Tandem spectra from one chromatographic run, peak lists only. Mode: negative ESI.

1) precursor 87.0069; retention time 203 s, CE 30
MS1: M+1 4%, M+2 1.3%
87.007	100
67.509	35
67.505	10
59.012	2
54.319	2
69.833	2
77.422	2

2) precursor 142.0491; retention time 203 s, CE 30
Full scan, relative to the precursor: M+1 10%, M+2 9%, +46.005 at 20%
142.049	100
99.043	12
57.356	5
75.804	5

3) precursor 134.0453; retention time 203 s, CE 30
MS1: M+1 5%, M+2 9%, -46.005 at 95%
134.045	100
92.024	39
107.034	17

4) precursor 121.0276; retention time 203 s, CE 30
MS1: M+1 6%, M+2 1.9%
121.028	100
94.028	17
61.987	1
66.033	1
108.020	1

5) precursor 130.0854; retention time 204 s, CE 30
88.039	100
130.085	18
87.043	9

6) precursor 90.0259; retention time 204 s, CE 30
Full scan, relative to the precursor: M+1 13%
90.026	100
67.994	13
60.991	7
61.995	3
88.010	2
72.015	2
62.995	2

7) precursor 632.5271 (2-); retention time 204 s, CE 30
658.983	100
606.072	98
384.983	38
659.988	36
456.913	31
272.956	24
282.037	20
158.923	20
474.923	17
607.075	16

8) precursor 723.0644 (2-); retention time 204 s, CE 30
658.983	100
606.071	67
659.986	24
384.982	21
607.075	13
282.038	10
272.956	10
158.924	8
456.913	8
402.994	7

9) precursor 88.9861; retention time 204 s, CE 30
60.991	100
88.986	70
71.012	19
87.007	16

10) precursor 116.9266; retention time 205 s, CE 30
116.927	100
73.028	48
99.924	13
99.007	4
74.023	3
100.924	2
72.007	2

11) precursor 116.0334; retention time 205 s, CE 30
73.028	100
99.924	34
116.033	10
99.007	10
98.023	4

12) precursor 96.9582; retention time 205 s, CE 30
78.957	100
96.958	43

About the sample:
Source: Homo sapiens
Preparation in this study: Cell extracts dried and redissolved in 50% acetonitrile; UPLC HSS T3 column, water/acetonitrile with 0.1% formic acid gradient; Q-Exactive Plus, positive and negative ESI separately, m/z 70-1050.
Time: 72 h pyruvate deprivation
Treatment: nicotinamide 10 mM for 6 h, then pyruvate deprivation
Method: negative mode, HSS T3 reversed phase
Material: colorectal cancer cells
Genotype: wild type (negative control shRNA)
Strain: RKO
Project: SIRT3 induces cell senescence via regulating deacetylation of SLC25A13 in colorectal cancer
